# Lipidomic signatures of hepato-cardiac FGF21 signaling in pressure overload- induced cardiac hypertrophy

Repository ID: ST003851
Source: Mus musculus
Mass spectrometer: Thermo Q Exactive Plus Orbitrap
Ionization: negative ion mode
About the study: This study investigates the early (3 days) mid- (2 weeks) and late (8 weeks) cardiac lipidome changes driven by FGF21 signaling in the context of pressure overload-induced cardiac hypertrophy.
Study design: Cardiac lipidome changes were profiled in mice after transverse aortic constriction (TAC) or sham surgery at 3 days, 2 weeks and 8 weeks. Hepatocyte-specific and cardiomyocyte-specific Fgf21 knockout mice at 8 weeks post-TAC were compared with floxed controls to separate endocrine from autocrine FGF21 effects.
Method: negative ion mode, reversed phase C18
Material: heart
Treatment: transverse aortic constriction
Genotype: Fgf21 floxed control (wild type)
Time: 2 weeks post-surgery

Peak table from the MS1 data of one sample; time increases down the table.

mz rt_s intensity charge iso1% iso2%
882.6242 698 1.4e6 1 57 -
899.4744 699 8.0e5 1 57 19
850.4706 699 7.8e5 - - -
851.4733 701 4.7e5 1 33 8
803.6299 703 2.0e7 1 49 13
906.6244 703 1.5e6 1 59 18
829.6451 704 7.9e5 1 54 -
776.5614 706 9.2e6 1 47 -
781.5593 706 1.5e6 1 28 5
876.4866 706 6.0e5 1 52 17
925.4904 707 5.3e5 1 54 18
780.5560 708 3.2e6 - - -
200.8580 716 9.9e5 - - -
806.5933 717 8.4e6 1 49 12
341.8580 721 3.7e5 - - -
342.8558 722 5.2e5 - - -
818.5720 723 5.1e5 1 47 15
193.9258 726 3.7e5 - - -
855.6606 729 4.3e6 1 52 14
875.4741 731 4.2e5 1 52 17
726.5456 732 7.0e6 1 44 10
752.5608 733 6.4e5 1 50 12
832.6089 735 2.7e7 - - -
829.6458 736 5.3e6 1 50 14
756.5558 736 8.2e5 1 54 13
833.6119 737 1.3e7 1 27 -
981.5382 737 3.8e5 1 63 -
778.5768 740 7.2e5 1 52 -
788.5612 742 1.1e6 - - -
789.5646 744 5.5e5 - - -
794.5720 748 3.8e6 1 49 12
610.5422 748 2.5e6 1 38 8
724.5201 748 1.1e6 1 53 13
818.5723 754 3.4e6 1 51 -
258.9009 756 7.8e5 - - -
882.6247 759 5.0e5 1 64 -
258.9010 762 9.1e5 - - -
728.5616 766 5.4e5 1 45 13
718.5407 768 1.4e6 1 41 11
258.9010 768 9.5e5 - - -
258.9010 771 1.1e6 - - -
201.8582 771 7.7e5 - - -
215.8454 772 6.2e5 - - -
199.8503 772 6.0e5 - - -
200.8581 774 3.2e6 - - -
212.9102 777 3.8e5 - - -
776.5613 777 1.8e6 1 49 11
186.1027 777 6.2e5 1 12 -
636.5583 780 9.2e6 1 42 9
750.5352 780 2.3e6 1 50 12
800.6269 780 5.7e5 1 46 16
805.6453 781 9.1e5 1 47 13
653.5482 781 9.0e5 1 42 10
752.5605 782 1.0e6 1 50 -
806.5718 783 1.2e6 1 53 14
744.5564 783 3.2e7 1 44 11
844.4809 783 7.8e5 1 52 19
893.4851 783 7.7e5 1 45 15
812.5822 783 4.5e5 1 45 -
858.6239 784 4.4e6 1 48 12
884.6400 784 7.0e5 1 53 19
764.5607 786 9.5e5 1 48 12
1381.8577 787 5.2e5 1 79 38
794.5717 788 6.6e6 1 51 -
843.6604 788 3.2e6 1 51 15
790.5767 788 5.1e5 1 60 -
817.6455 789 2.3e7 1 49 13
636.5578 789 2.6e6 1 36 -
820.5873 789 1.5e6 1 55 15
750.5345 789 5.6e5 1 55 -
852.6580 789 3.8e5 1 46 -
1355.8426 789 3.7e5 1 64 -
770.5715 790 6.2e6 1 49 13
875.6869 790 1.3e6 1 52 12
688.5892 790 8.6e5 1 44 -
857.6763 790 6.2e5 1 51 12
849.6710 791 5.1e5 1 46 17
723.5358 791 5.9e5 - - -
820.6084 792 9.1e5 1 50 12
612.5575 792 4.9e5 1 45 -
825.6052 793 1.5e6 1 62 17
1185.7365 793 1.1e6 1 71 26
918.6612 793 3.7e5 1 61 -
796.5880 794 9.6e5 1 48 13
740.5609 794 6.7e5 1 37 -
846.6234 795 3.8e6 1 44 14
688.5888 795 3.7e5 - - -
778.5766 796 9.1e6 1 47 12
828.5922 796 5.6e6 1 54 17
581.5268 796 7.9e5 1 46 11
878.5010 796 5.7e5 1 43 -
802.5768 797 6.3e7 1 52 14
843.6603 797 1.0e7 1 53 16
609.5579 797 2.7e6 1 38 8
902.5017 797 2.6e6 1 56 24
951.5057 797 8.3e5 1 58 23
624.5578 799 5.3e6 1 41 10
738.5356 799 1.3e6 1 57 -
650.5736 799 1.2e6 1 43 -
641.5481 799 5.7e5 1 33 -
792.6135 800 1.1e6 1 49 -
656.5844 800 8.5e5 1 45 -
702.5455 802 4.3e6 1 41 7
200.8580 802 1.5e6 - - -
818.6293 802 5.4e5 1 51 13
258.9008 802 4.8e5 - - -
201.8581 802 3.8e5 - - -
780.5927 803 1.4e6 1 43 14
758.5714 804 1.3e6 1 52 10
820.5876 804 7.3e5 1 54 -
814.6426 804 4.2e5 1 43 -
728.5612 805 8.0e6 1 44 10
650.5738 805 5.4e6 1 43 10
764.5510 805 1.6e6 1 49 -
872.6843 805 6.6e5 - - -
667.5640 805 6.0e5 - - -
986.6617 805 4.4e5 - - -
846.6682 807 7.0e5 - - -
778.5764 808 1.4e7 1 47 11
797.6436 808 7.0e5 1 46 -
971.6530 808 5.5e5 1 74 30
1006.6056 808 5.1e5 1 69 -
878.4999 808 4.4e5 1 62 -
934.6552 808 4.1e5 1 47 -
847.6473 808 4.0e5 - - -
857.6757 809 7.4e7 1 54 15
804.5921 809 5.0e6 1 50 13
797.6578 809 5.8e5 1 74 -
822.6029 809 5.1e5 1 44 -
704.5610 809 3.9e5 1 50 -
831.6608 809 9.1e7 1 52 15
771.6300 809 7.0e5 1 71 24
848.6499 809 4.7e5 1 33 -
771.6407 811 7.7e5 1 41 22
945.6374 811 7.4e5 1 66 18
980.5896 811 6.1e5 1 61 24
979.5919 811 3.7e5 - - -
821.6318 811 5.4e5 1 45 28
834.6239 812 2.0e6 1 44 13
730.5768 812 1.0e6 1 49 14
860.6392 813 6.4e6 1 51 15
780.5922 814 2.4e6 1 52 14
754.5765 815 6.2e6 1 45 10
872.6178 815 4.6e5 1 59 22
806.6084 816 6.1e5 1 47 18
846.6025 817 1.3e6 1 55 15
706.5611 819 8.4e5 1 45 -
844.6081 819 4.8e5 1 53 -
638.5739 820 3.5e7 1 43 9
752.5510 820 5.0e6 1 50 13
655.5639 820 2.4e6 1 44 9
628.5450 820 1.0e6 1 51 34
746.5717 821 1.5e6 1 49 14
756.5922 821 1.1e6 1 46 -
772.5873 822 8.2e6 1 50 11
854.6737 822 2.2e6 1 59 16
968.6510 822 1.1e6 1 57 -
200.8580 822 9.7e5 - - -
828.6584 823 4.5e6 1 54 15
942.6355 823 1.8e6 1 60 20
798.6030 823 1.3e6 1 57 12
860.6958 823 9.7e5 1 24 -
845.6481 823 5.6e5 1 50 -
912.6715 823 3.8e5 1 61 -
690.6052 824 1.5e7 1 47 10
804.5821 824 2.8e6 1 52 18
707.5952 824 1.2e6 1 41 -
1383.8735 824 5.3e5 1 76 -
680.5763 824 4.4e5 - - -
664.5898 825 3.7e7 1 46 10
778.5668 825 5.5e6 1 53 16
681.5794 825 2.5e6 1 41 9
833.6770 825 2.0e6 1 53 14
654.5608 825 9.3e5 - - -
848.6186 825 9.2e5 1 64 17
732.5770 825 7.9e5 1 46 10
886.6556 826 7.6e5 1 62 23
174.9550 826 4.2e5 - - -
822.6032 827 1.7e6 1 60 -
871.6921 828 1.2e6 1 48 14
845.6765 830 3.6e7 1 53 14
959.6538 830 5.5e5 1 70 24
994.6068 831 5.9e5 1 59 22
824.6193 831 4.7e5 1 50 -
785.6446 831 4.1e5 1 46 18
993.6077 831 3.7e5 - - -
652.5895 833 1.3e6 1 44 11
637.5898 833 6.5e5 1 42 14
766.5667 833 4.0e5 1 60 -
640.5895 833 9.6e5 1 41 10
830.6090 833 7.8e5 1 58 -
806.6084 833 6.5e5 1 54 15
860.6185 834 3.8e5 1 57 -
710.6317 836 6.0e5 1 47 -
824.6088 836 5.5e5 1 51 -
798.5928 837 4.4e5 - - -
679.6086 838 5.5e5 - - -
652.5900 839 7.2e6 1 41 9
200.8580 839 2.6e6 - - -
766.5671 839 1.7e6 1 50 14
258.9009 839 8.6e5 - - -
669.5800 839 6.5e5 1 47 -
201.8582 839 6.0e5 - - -
730.5770 840 9.9e5 1 44 10
756.5924 841 1.5e6 1 44 12
684.6158 841 7.2e5 1 37 10
640.5896 841 4.4e5 1 39 -
842.6740 842 2.3e6 1 53 14
956.6516 842 1.1e6 1 69 22
988.6776 842 3.8e5 1 68 -
874.7003 842 7.1e5 1 50 -
704.6210 842 4.3e5 1 46 -
836.6186 844 5.3e5 1 44 -
678.6054 845 1.4e7 1 43 10
792.5828 845 3.3e6 1 54 16
695.5952 845 1.2e6 1 47 10
668.5767 845 5.0e5 - - -
212.9102 845 4.0e5 - - -
885.7079 845 4.2e5 1 53 -
859.6921 848 4.0e7 1 55 15
1100.7697 848 4.5e5 1 77 -
799.6603 848 4.5e5 1 42 -
927.6798 848 4.1e5 1 52 19
973.6694 849 6.8e5 1 68 21
1008.6220 849 6.5e5 1 60 27
849.6639 849 4.5e5 1 57 34
1007.6229 849 4.1e5 - - -
862.6550 849 3.7e5 1 45 19
874.6337 850 1.1e6 1 52 18
749.5884 850 7.0e5 1 66 16
888.6713 852 5.3e5 1 52 17
692.6208 854 2.3e7 1 48 10
806.5982 854 4.4e6 1 58 17
709.6106 854 1.8e6 1 47 12
682.5917 854 9.1e5 - - -
760.6078 854 5.3e5 1 37 -
1007.7333 854 4.7e5 1 64 31
158.9743 856 6.8e6 1 3 1
159.9744 856 7.7e5 1 9 -
698.6310 856 4.1e5 1 55 -
666.6053 857 4.8e7 1 45 10
780.5823 857 6.1e6 1 55 14
683.5950 857 2.8e6 1 41 10
656.5763 857 1.6e6 1 49 27
826.6341 857 7.8e5 1 54 -
734.5924 857 6.4e5 1 46 -
720.5249 857 4.0e5 - - -
856.6892 858 4.6e6 1 57 16
970.6666 858 1.5e6 1 63 25
800.6184 858 1.2e6 1 49 13
873.6792 858 5.3e5 1 51 -
850.6343 860 1.6e6 1 51 15
914.6873 861 7.2e5 1 56 17
806.5987 862 3.3e6 1 58 18
709.6111 862 1.3e6 1 43 11
692.6213 862 1.4e7 1 47 11
682.5921 862 5.6e5 - - -
873.7082 866 1.4e6 1 55 15
826.6350 866 9.4e5 1 49 14
694.6373 868 5.3e5 1 39 -
668.6213 869 7.1e5 1 39 -
794.5983 873 3.0e6 1 62 17
712.6470 873 1.1e6 1 43 11
199.8502 873 3.8e5 - - -
680.6209 874 4.5e7 1 47 11
697.6107 874 2.3e6 1 45 10
1009.7491 874 1.4e6 1 68 25
670.5924 874 1.3e6 1 37 -
814.6342 874 5.0e5 1 52 18
200.8580 875 6.6e6 - - -
258.9009 875 2.1e6 1 3 5
201.8581 875 1.5e6 1 6 -
243.9529 875 1.1e6 - - -
1028.7704 875 1.1e6 1 70 25
212.9102 875 7.5e5 - - -
198.8635 875 7.4e5 - - -
259.9010 875 5.1e5 - - -
174.9550 875 4.6e5 - - -
220.8868 875 4.4e5 - - -
165.8361 875 4.3e5 - - -
170.8321 875 4.1e5 - - -
668.6212 877 9.4e5 1 40 -
190.8583 877 7.2e5 - - -
199.8503 877 5.2e5 - - -
219.8323 877 4.9e5 - - -
215.8453 877 4.9e5 - - -
192.8554 877 4.8e5 - - -
163.8391 877 4.7e5 - - -
706.6369 878 7.7e5 1 46 9
217.8777 878 5.2e5 - - -
244.8971 879 4.5e5 - - -
243.8993 880 9.8e5 - - -
401.8815 880 4.1e5 1 30 10
245.8947 880 3.8e5 - - -
916.7033 886 3.7e5 1 57 19
828.6500 890 1.9e6 1 51 14
694.6366 890 3.3e7 1 47 11
808.6139 890 4.5e6 1 60 18
711.6264 890 2.1e6 1 42 10
684.6076 890 1.0e6 1 57 32
1493.9495 890 5.9e5 1 79 34
748.5560 890 3.7e5 1 41 -
771.4802 894 7.4e5 2 99 -
325.1850 899 4.5e5 1 17 -
1056.8021 899 4.1e5 1 79 24
311.1693 899 3.9e5 1 16 -
794.6228 901 5.7e5 1 55 16
1419.9352 901 4.6e5 1 82 38
1445.9500 902 4.3e6 1 89 40
1469.9500 902 1.5e6 1 93 -
696.6521 902 5.7e5 1 52 11
1495.9648 905 2.6e7 1 77 30
747.4799 905 5.6e6 2 87 -
708.6518 906 1.8e6 1 45 11
760.4875 910 3.9e5 2 100 -
1471.9647 913 4.8e6 1 95 44
1395.9335 913 9.4e5 1 86 34
735.4799 913 3.8e5 2 88 -
1421.9502 913 5.9e6 1 90 41
1469.9457 915 3.7e5 1 76 -
1447.9648 916 1.3e8 1 90 42
723.4791 917 7.3e6 2 83 -
831.4588 918 5.1e5 1 60 10
232.9616 918 4.0e5 - - -
1473.9796 922 1.4e7 1 90 44
1497.9795 922 5.5e6 1 66 20
748.4870 922 1.8e6 2 100 -
736.4873 922 1.2e6 2 106 -
761.4951 923 3.7e5 2 90 -
1435.9660 925 7.1e5 1 81 46
200.8580 928 5.9e5 - - -
1397.9495 930 5.9e5 1 84 38
1423.9657 931 3.3e6 1 88 40
724.4872 933 5.5e6 2 83 -
1449.9807 933 7.6e7 1 90 44
1475.9955 936 1.1e7 1 90 42
737.4953 936 1.1e6 2 81 -
220.8867 940 4.9e5 - - -
220.8868 942 4.7e5 - - -
1437.9819 942 4.4e5 1 85 35
1463.9971 943 8.6e5 1 92 47
200.8580 946 6.4e5 - - -
1451.9966 950 2.0e7 1 89 42
1425.9816 950 3.4e6 1 87 42
725.4952 950 1.3e6 2 79 -
1399.9649 950 4.4e5 1 85 48
1478.0114 953 6.4e6 1 91 43
222.8838 953 4.3e5 - - -
738.5034 957 6.3e5 2 94 -
1466.0125 960 5.9e5 1 90 49
1427.9975 966 2.7e6 1 92 40
1401.9810 967 1.4e6 1 82 36
1454.0122 969 2.5e6 1 87 40
1480.0280 969 1.8e6 1 93 39
311.1693 975 4.9e5 - - -
159.9744 977 4.7e5 - - -
200.8581 978 4.2e6 - - -
165.8362 978 1.8e6 - - -
163.8392 978 1.8e6 - - -
243.8993 978 1.6e6 - - -
258.9010 978 1.3e6 - - -
190.8584 978 1.3e6 - - -
201.8582 978 9.6e5 - - -
192.8555 978 8.6e5 - - -
216.8798 978 8.0e5 - - -
212.9102 978 6.2e5 - - -
245.8947 978 6.0e5 - - -
167.8333 978 5.8e5 - - -
170.8322 978 5.8e5 - - -
161.9125 978 5.4e5 - - -
217.8777 978 5.2e5 - - -
198.8636 978 5.0e5 - - -
189.8605 978 4.4e5 - - -
168.8351 978 4.0e5 - - -
1403.9968 983 1.5e6 1 90 40
1430.0128 985 5.8e5 1 82 39
340.9409 994 3.7e5 - - -
258.9009 996 1.6e6 1 3 6
161.9124 996 6.5e5 - - -
193.9258 996 5.1e5 - - -
190.8583 997 3.5e6 - - -
163.8391 997 3.4e6 - - -
165.8362 997 3.3e6 - - -
192.8554 997 2.4e6 - - -
170.8321 997 1.1e6 1 7 52
167.8332 997 1.0e6 - - -
189.8605 997 6.6e5 - - -
168.8351 997 6.5e5 - - -
194.8525 997 4.1e5 - - -
191.8575 997 3.7e5 - - -
204.9396 998 4.3e5 - - -
219.8747 999 7.6e5 - - -
220.8868 1004 1.5e6 - - -
222.8839 1004 9.8e5 - - -
340.9409 1005 5.7e5 - - -
219.8323 1010 4.2e5 - - -
234.8196 1015 5.3e5 - - -
159.9745 1015 4.6e5 - - -
212.9102 1015 1.1e6 - - -
197.8514 1015 4.7e5 1 7 36
